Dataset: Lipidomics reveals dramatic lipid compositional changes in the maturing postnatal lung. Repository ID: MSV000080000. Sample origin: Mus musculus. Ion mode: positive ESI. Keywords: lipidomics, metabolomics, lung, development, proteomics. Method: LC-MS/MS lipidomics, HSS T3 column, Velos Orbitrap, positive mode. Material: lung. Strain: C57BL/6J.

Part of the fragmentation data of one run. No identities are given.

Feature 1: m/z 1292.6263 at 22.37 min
1092.4131|7, 975.4128|13, 974.6840|100, 962.2988|9, 812.3354|4, 726.4410|13

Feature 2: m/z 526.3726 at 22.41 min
470.1183|100, 469.1151|19, 414.0561|11, 413.0527|6, 338.0249|5, 337.0217|8, 240.0488|19, 239.0452|24,
227.0454|5, 184.0723|9

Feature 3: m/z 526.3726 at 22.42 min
508.3554|31, 507.4896|3, 470.9721|4, 470.0984|100, 469.1447|21, 414.0595|2, 185.9966|7, 185.0174|10,
184.0188|21

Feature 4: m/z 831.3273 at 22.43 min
813.4670|30, 773.5664|13, 772.5990|23, 771.5938|17, 744.6744|10, 659.2607|14, 646.6812|30, 645.5653|10,
194.9885|100, 184.0924|27

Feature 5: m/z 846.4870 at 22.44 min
829.5835|5, 828.4606|24, 810.5964|5, 786.6082|4, 721.7236|4, 661.6865|100, 660.7933|6, 659.7397|5,
210.1920|10, 184.0107|21

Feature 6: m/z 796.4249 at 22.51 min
778.4811|100, 737.4756|45, 736.3885|54, 693.2128|23, 660.4175|18, 659.4550|18, 655.6088|95, 589.6615|16,
518.3584|20, 184.0118|38

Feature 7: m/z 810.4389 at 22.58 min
793.3815|15, 792.5701|34, 751.5638|50, 750.4142|15, 660.2764|15, 659.2477|9, 625.4968|57, 524.6073|9,
184.0118|100, 174.1018|24

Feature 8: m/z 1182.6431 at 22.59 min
1126.7065|18, 1117.9760|6, 1008.5330|6, 864.5215|4, 778.7828|5, 660.0143|3, 546.4108|100, 490.3443|17,
449.3690|5, 431.1804|7

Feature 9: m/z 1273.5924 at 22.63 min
638.1954|3, 637.2862|100, 581.1954|41, 525.2190|14, 469.1164|3

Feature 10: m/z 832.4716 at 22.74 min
811.3944|6, 780.8688|6, 659.2822|9, 650.5754|12, 525.1566|19, 469.0867|8, 264.0289|8, 219.0126|6,
185.0759|11, 184.0723|100

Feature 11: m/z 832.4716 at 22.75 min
816.1296|22, 815.4242|55, 814.1322|14, 774.5452|100, 746.6083|15, 577.0956|17, 356.0449|20, 355.1165|16,
341.1266|13, 184.0595|18

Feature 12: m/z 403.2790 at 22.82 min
403.2767|100, 385.2882|18, 345.1466|3, 343.1819|5, 329.1654|19, 311.1808|6, 293.2307|2, 284.2824|4,
283.2445|4, 200.1358|3

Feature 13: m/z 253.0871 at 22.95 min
236.1415|47, 235.1979|100, 217.2192|7, 211.0678|21, 196.1335|72, 195.1759|10, 194.1448|8, 193.1208|6,
178.1066|20, 138.0537|36

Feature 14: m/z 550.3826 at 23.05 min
533.1762|44, 532.3854|100, 443.0167|14, 369.0863|17, 295.0770|9, 221.0792|16, 184.0261|96, 125.0033|3

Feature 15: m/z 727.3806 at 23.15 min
727.3790|14, 709.4056|24, 682.9821|8, 669.3551|100, 668.6439|42, 667.4998|19, 629.5006|29, 623.9828|11,
607.6785|11, 413.3080|9

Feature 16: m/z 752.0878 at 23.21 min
734.9506|100, 723.9913|6, 693.5386|21, 611.5301|15, 524.0763|6, 392.2486|14, 389.2938|8, 365.3104|7,
364.2928|10, 184.0955|8

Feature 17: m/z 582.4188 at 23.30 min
565.3715|8, 527.2488|25, 526.2424|9, 525.4590|100, 524.3854|11, 383.1950|2

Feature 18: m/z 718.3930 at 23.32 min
700.4847|5, 666.8816|4, 577.5374|12, 533.6547|2, 525.2231|2, 524.3523|100, 184.0294|17

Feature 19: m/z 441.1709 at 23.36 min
432.7639|9, 424.2271|19, 423.1779|100, 382.2938|11, 381.2556|70, 287.1301|30, 283.2003|57, 279.2012|10,
269.2286|29, 185.1264|11

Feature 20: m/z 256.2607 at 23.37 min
240.2188|23, 239.1121|69, 238.0817|100, 221.2290|19, 200.0583|27, 198.1390|20, 197.0998|19, 196.2295|60,
123.0466|30, 88.1122|22

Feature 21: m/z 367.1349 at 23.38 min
350.2789|33, 349.2549|100, 335.3257|29, 324.9975|11, 307.2032|16, 303.1291|13, 255.2029|10, 241.2328|16,
231.1865|12, 213.1258|10

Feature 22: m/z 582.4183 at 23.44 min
564.4076|32, 546.4250|3, 527.2800|6, 526.1746|38, 525.2795|12, 524.3702|100, 523.4050|2

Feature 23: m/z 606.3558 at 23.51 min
589.3029|7, 588.2469|100, 547.3179|56, 546.5535|36, 545.9275|4, 516.2524|14, 321.9872|30, 293.7227|4,
240.1290|9, 184.0373|4

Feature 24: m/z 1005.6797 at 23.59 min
987.7545|4, 945.5352|5, 749.4612|3, 721.2059|5, 585.3802|5, 573.4109|3, 525.5034|5, 524.3971|100,
506.4303|3, 482.3570|13

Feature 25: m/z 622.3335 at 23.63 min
562.3143|5, 506.2887|21, 477.2252|15, 447.2157|20, 236.9820|7, 198.9666|7, 184.0721|46, 180.9561|15,
162.9458|7, 104.1065|100

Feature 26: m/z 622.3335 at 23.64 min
605.2763|4, 604.2803|4, 566.3011|5, 563.3327|32, 562.3381|100, 561.3558|6, 506.3609|8, 503.1346|8,
459.1967|8, 183.9683|41

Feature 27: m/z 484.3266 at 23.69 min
343.3090|100, 342.3061|24, 341.3031|28, 312.3159|4, 184.0716|4, 125.0948|3, 104.1064|5

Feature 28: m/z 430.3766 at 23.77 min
372.2304|5, 371.2501|100, 370.2242|75, 369.3745|10, 339.2998|6, 320.9927|13, 318.8758|5, 269.2510|8,
268.1928|8, 267.2154|5

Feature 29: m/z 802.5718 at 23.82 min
785.6208|14, 784.6907|64, 782.5760|9, 744.4227|18, 743.4403|100, 741.5015|15, 619.6148|10, 617.7698|14,
546.3195|15, 184.0487|32

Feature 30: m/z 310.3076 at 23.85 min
293.1718|24, 292.1620|37, 265.1730|7, 253.2516|11, 251.2952|7, 250.1346|25, 239.2294|14, 235.2809|8,
213.1054|100, 138.1842|10

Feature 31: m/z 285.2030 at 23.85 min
269.2088|12, 268.2979|52, 268.2252|25, 251.1991|23, 226.2514|100, 184.0722|8, 177.0664|47, 116.9674|7,
104.1064|12, 95.0851|5

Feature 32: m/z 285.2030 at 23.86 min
269.2151|35, 268.2172|100, 258.2815|3, 251.2398|3, 244.0544|5, 240.0869|2, 226.7972|5, 226.1530|39,
177.1805|7, 104.0976|3

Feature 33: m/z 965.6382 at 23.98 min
948.6912|9, 947.6621|19, 484.2725|79, 483.2892|100, 482.2981|71, 466.2609|12, 465.2717|23, 464.3604|23,
342.2875|19, 341.2289|18

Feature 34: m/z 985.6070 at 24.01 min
881.5071|25, 863.4991|100, 615.2532|16, 597.2399|51, 584.2554|41, 566.2475|11, 559.2264|21, 541.2140|16,
341.3028|23, 317.9974|10

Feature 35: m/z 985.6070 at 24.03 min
967.7008|5, 942.7615|8, 924.5560|100, 881.5380|4, 863.5787|45, 627.2710|5, 566.3016|4, 504.2642|62,
461.2823|6, 443.2952|4

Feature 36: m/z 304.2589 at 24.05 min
294.9832|46, 287.1473|100, 286.1522|66, 275.0975|13, 262.1050|19, 258.0906|13, 244.1426|39, 200.0966|11,
123.0811|12, 113.0603|12

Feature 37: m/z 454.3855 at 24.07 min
436.3958|20, 395.3082|100, 339.1888|16, 325.2904|20, 311.2058|27, 297.1821|25, 293.2241|31, 283.1103|25,
269.1033|19, 255.1594|16

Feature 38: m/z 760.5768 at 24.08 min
699.4952|26, 619.5460|3, 505.2262|3, 504.3018|76, 184.9967|2, 184.0007|100

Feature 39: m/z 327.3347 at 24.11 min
310.3783|10, 309.2413|41, 285.1062|7, 282.2895|9, 270.2630|8, 267.2661|20, 253.1355|14, 250.9875|100,
239.2359|7, 237.1472|8

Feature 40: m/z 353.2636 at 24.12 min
336.2217|22, 335.2126|100, 317.2551|21, 295.2308|73, 293.1714|29, 279.1694|16, 193.1833|17, 191.1995|13,
151.1538|20, 137.1504|12

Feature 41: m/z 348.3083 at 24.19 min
331.2626|100, 330.2792|38, 313.2937|23, 303.2266|37, 302.2659|14, 288.2056|10, 285.1818|20, 236.2176|15,
179.1391|14, 107.1251|47

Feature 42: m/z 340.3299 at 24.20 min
323.1807|28, 322.1385|46, 298.2310|17, 281.2274|19, 280.2069|100, 279.1932|11, 266.2031|39, 248.2141|12,
123.1498|9, 95.0739|9

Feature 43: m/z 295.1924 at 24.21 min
278.1642|16, 277.1507|100, 263.2829|20, 259.2220|17, 252.2275|12, 238.2351|11, 237.1424|17, 236.1348|7,
235.1483|8, 206.9612|14

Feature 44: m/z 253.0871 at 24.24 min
236.1598|36, 235.1631|100, 217.2284|6, 211.0745|11, 207.1455|4, 196.1099|59, 195.0601|11, 193.1299|5,
178.1136|14, 138.0698|21

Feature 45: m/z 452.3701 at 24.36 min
443.3292|13, 435.4044|43, 434.2914|100, 409.3656|14, 407.2191|37, 393.2168|19, 379.3009|12, 378.3276|24,
298.3501|22, 258.2111|19

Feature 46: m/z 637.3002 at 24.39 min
637.3026|8, 581.2398|100, 525.1769|52, 469.1150|8, 393.0844|23, 373.2615|3, 372.2643|4, 337.0217|12,
184.0723|3, 147.1160|2

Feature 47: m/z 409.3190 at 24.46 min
391.2844|67, 335.3286|9, 325.2399|8, 317.2594|100, 316.2480|25, 315.3481|22, 299.2649|22, 297.2269|14,
219.1751|9, 205.1654|9

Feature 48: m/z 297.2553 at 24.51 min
279.1227|100, 265.1821|30, 261.1981|22, 255.1483|20, 227.0777|24, 215.1299|39, 213.0975|39, 199.1195|27,
185.1078|47, 171.0306|25

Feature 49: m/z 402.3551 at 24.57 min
385.3002|16, 384.3009|100, 366.3652|14, 357.2130|9, 347.1997|5, 343.2300|11, 328.2635|15, 327.2619|5,
293.2518|5, 283.3244|20

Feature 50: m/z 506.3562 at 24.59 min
488.3429|4, 461.2961|15, 448.2670|19, 447.2783|100, 446.3008|11, 445.2325|3, 443.3238|2, 303.1114|2,
155.0966|8

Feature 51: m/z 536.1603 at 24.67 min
415.0344|39, 359.0259|13, 344.9743|22, 299.0601|100, 281.0495|48, 221.0828|9, 184.0722|9, 167.0545|16,
149.0440|45, 104.1066|18

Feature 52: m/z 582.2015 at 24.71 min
565.3511|2, 564.4016|4, 537.2997|10, 526.2011|13, 519.1354|12, 445.2140|3, 371.0198|100, 355.0954|6,
297.0839|2, 223.0050|6

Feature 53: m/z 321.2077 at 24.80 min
304.1891|20, 303.2583|100, 285.1409|16, 278.0788|13, 275.0398|18, 264.1854|28, 261.0795|41, 249.2037|20,
241.0502|13, 179.0623|15

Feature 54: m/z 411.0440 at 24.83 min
394.3851|3, 393.3821|15, 344.9490|2, 327.0773|6, 326.9390|3, 323.3117|8, 322.3086|36, 217.0165|100

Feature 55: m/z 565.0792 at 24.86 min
548.5045|8, 547.4672|31, 546.3484|10, 520.3135|6, 507.4200|6, 506.3069|4, 505.4112|11, 504.6793|4,
371.9894|6, 371.0401|100

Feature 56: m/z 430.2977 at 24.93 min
430.2980|100, 415.2361|1, 371.3036|2, 370.3007|2, 360.0263|2, 342.0188|1, 311.2911|2, 149.0429|1,
98.9837|1

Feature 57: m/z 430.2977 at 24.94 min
415.3300|16, 412.2006|30, 371.2250|55, 370.3163|89, 369.2276|16, 343.1444|15, 342.0568|41, 341.0201|18,
320.8568|100, 318.9152|46

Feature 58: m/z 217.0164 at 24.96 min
199.1040|45, 189.1772|30, 175.9894|17, 173.9731|23, 173.1190|60, 160.9417|13, 158.0045|48, 157.2006|100,
155.0731|44, 129.0349|13

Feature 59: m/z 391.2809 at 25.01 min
373.2407|14, 346.1950|6, 333.2847|4, 279.0954|100, 261.0650|17, 247.1888|4, 166.9738|27, 148.9866|87,
113.1464|37, 71.0971|14

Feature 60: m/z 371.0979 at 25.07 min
329.0053|3, 310.9946|6, 285.0079|3, 268.9481|9, 195.0349|100, 192.8963|3, 159.0141|3, 118.9831|3,
116.9674|29

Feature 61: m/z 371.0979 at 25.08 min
355.0342|100, 353.0977|25, 328.9153|77, 311.1588|9, 294.9200|10, 268.7635|4, 259.1328|15, 244.2119|4,
241.1440|5, 194.9634|18

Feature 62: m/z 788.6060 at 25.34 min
771.5575|100, 770.4296|18, 728.6884|8, 647.5562|7, 603.5411|94, 547.2601|6, 506.4152|6, 505.3470|5,
357.2271|6, 184.0083|82

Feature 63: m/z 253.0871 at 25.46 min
236.1465|38, 235.1631|100, 217.1982|8, 210.8866|26, 196.1216|61, 195.0858|11, 193.1870|5, 178.2014|24,
139.0226|6, 138.0993|29

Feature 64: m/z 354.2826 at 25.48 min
337.1600|36, 336.1286|7, 309.1598|3, 295.1846|3, 294.1796|3, 266.9268|4, 175.0321|65, 103.0208|100

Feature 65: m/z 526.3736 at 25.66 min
509.2731|10, 508.3436|100, 506.3395|3, 465.2119|6, 385.3206|5, 185.9864|5, 185.0087|8, 184.0104|14

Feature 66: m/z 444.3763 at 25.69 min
429.1969|42, 427.2891|63, 426.3302|100, 408.3037|23, 399.2940|64, 386.3041|24, 384.0770|39, 381.2071|64,
359.3356|20, 165.1406|24

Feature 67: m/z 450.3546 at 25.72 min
434.2103|6, 433.2994|100, 432.1566|20, 415.3856|6, 405.3525|20, 392.4616|8, 391.3316|9, 390.1874|11,
387.2093|20, 341.3691|7

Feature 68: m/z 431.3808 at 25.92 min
361.0229|4, 320.9186|3, 312.2960|100, 311.2925|26, 210.9485|6, 208.9515|14, 98.9837|44

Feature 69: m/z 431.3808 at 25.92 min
343.0525|8, 320.8712|27, 318.8713|10, 313.2496|6, 312.2687|100, 311.2188|36, 244.0945|50, 228.2457|9,
209.0653|10, 173.0474|14

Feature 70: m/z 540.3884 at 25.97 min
523.2150|13, 522.3363|100, 520.4197|2, 186.0833|3, 184.9886|6, 183.9879|14

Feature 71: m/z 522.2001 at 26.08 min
463.3040|17, 462.3028|51, 461.3011|8, 228.9386|7, 184.0720|100, 181.0240|5, 164.0184|5, 163.0143|22,
124.9991|15, 104.1065|27

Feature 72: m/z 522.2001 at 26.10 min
504.3707|11, 503.3896|2, 477.2559|4, 462.2386|3, 459.2176|4, 445.0576|100, 371.1364|2, 184.0687|3

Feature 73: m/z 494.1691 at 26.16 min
477.4318|17, 476.5126|100, 475.8262|35, 452.2913|20, 449.2841|20, 445.0136|13, 437.2183|23, 431.2149|36,
353.3755|15, 184.1691|29

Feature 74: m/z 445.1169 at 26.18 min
360.0262|100, 359.0266|35, 342.0156|45, 341.0162|9, 325.9833|8, 176.9915|12, 168.0543|5, 167.0540|13,
150.0421|6, 149.0436|34

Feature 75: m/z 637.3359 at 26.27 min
637.3382|62, 581.2809|80, 581.2031|9, 525.2190|24, 525.1544|7, 393.0834|5, 353.1852|100, 297.1230|15,
241.0607|9, 165.0300|19

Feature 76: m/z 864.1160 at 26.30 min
761.5109|9, 760.5110|19, 741.5325|6, 536.7834|8, 529.8476|6, 366.0685|6, 207.9962|31, 184.0718|100,
152.9641|7, 111.0223|6

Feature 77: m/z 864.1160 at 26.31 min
846.6536|100, 845.4596|39, 820.5205|26, 805.7058|38, 804.5985|34, 803.5898|36, 761.5029|43, 760.6808|50,
679.6079|83, 184.0211|27

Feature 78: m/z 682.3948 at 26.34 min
637.3372|100, 581.2758|62, 525.2134|10, 353.1852|40, 297.1226|4, 165.0301|3

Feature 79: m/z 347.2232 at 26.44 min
330.1471|10, 329.1978|100, 305.1781|14, 302.2069|15, 288.1050|17, 287.2282|27, 285.2875|9, 235.2288|45,
210.2404|11, 193.0786|10

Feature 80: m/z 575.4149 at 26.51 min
558.3577|2, 557.2427|9, 517.2747|100, 515.2607|5, 499.3302|26, 388.2545|3, 387.2708|100

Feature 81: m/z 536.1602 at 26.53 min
415.0340|37, 359.0258|17, 344.9742|20, 299.0597|100, 281.0492|49, 223.0619|9, 221.0829|10, 167.0543|17,
149.0438|44, 104.1064|13

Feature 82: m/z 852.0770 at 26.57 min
834.8668|100, 816.6221|7, 793.5605|22, 792.5153|9, 791.5245|7, 767.4908|9, 667.5347|26, 578.4951|5,
544.1952|5, 184.1263|9

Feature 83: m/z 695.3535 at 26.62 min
588.9514|4, 575.5038|5, 571.2966|4, 554.4443|17, 461.6618|4, 387.1774|10, 185.0757|7, 184.0720|100,
146.9814|6, 104.1071|6

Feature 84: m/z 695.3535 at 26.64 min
678.4509|20, 677.4676|53, 637.5198|40, 635.3083|38, 597.4812|28, 571.5057|43, 554.5342|100, 553.6132|28,
387.2076|72, 184.0079|26

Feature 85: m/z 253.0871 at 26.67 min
236.1104|33, 235.1080|100, 217.0793|8, 210.9569|21, 196.0551|73, 194.9927|10, 178.1862|21, 138.0100|31,
98.1247|4, 59.0782|7

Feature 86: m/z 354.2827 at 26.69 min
337.2536|28, 335.7446|2, 309.1410|2, 294.2066|2, 266.9604|7, 175.0627|59, 103.0536|100

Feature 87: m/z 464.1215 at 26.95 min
369.7559|37, 292.2962|100, 286.7692|43, 241.9497|32, 235.9572|37, 184.0731|43, 171.1374|59, 126.9701|32,
118.9262|35, 99.0435|42

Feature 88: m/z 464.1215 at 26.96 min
448.0197|7, 447.2317|89, 446.4350|100, 445.3383|19, 427.4636|7, 421.3054|14, 419.2753|37, 404.3431|14,
401.2845|13, 390.1716|8

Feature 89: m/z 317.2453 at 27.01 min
285.1217|100, 267.1122|29, 257.1694|17, 243.1974|7, 235.0827|7, 221.0903|7, 201.1132|11, 175.1404|9,
161.1099|7, 149.0311|6

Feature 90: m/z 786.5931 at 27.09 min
769.5748|54, 768.5327|18, 728.5502|6, 727.3726|8, 726.2988|4, 701.4454|4, 645.3282|4, 601.6213|9,
311.2685|27, 183.9632|100

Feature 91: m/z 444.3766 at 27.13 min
429.0115|28, 427.1688|8, 426.2961|34, 413.9448|9, 408.7327|7, 399.2196|9, 384.1865|9, 381.3849|7,
312.2480|10, 311.2853|100

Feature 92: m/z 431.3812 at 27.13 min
361.0238|68, 360.0275|9, 359.0261|10, 343.0134|31, 312.2959|26, 311.2925|16, 208.9517|19, 151.0411|8,
149.0439|23, 98.9837|100

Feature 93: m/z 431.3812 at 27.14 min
342.9399|46, 340.7174|10, 320.8662|15, 318.8242|11, 311.1965|10, 244.0601|100, 228.0967|53, 227.0679|17,
209.0827|10, 173.0372|18

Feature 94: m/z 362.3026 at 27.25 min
362.3006|100, 315.0259|3, 247.2064|4, 155.0948|3, 138.0906|5, 120.0789|4, 92.0300|3

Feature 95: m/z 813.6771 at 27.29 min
796.6025|9, 795.6129|24, 755.6143|5, 754.6277|9, 728.6044|13, 672.6848|7, 629.5817|7, 628.5652|100,
627.5050|11, 184.0130|86

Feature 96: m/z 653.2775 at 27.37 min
653.2789|39, 598.2235|3, 597.2159|100, 541.1538|63, 485.0916|6, 409.0609|17, 385.1573|4, 352.9989|4,
329.0951|19, 99.0258|4

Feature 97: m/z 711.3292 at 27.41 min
694.5792|28, 693.4606|100, 689.2719|26, 681.3665|22, 667.5503|28, 653.4744|30, 651.2701|45, 624.2832|21,
582.1695|46, 425.4437|22

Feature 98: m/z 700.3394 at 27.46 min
655.2810|91, 654.2839|6, 599.2183|100, 598.2190|24, 543.1548|29, 542.1562|10, 517.4229|7, 495.4370|7,
184.0720|19, 146.9806|18

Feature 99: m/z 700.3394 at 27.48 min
683.2712|4, 682.2531|9, 655.9849|2, 655.2580|100, 654.3555|11, 641.4590|12, 582.1758|2

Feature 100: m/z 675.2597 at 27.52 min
657.4869|2, 408.0834|14, 407.0850|100, 184.0240|2
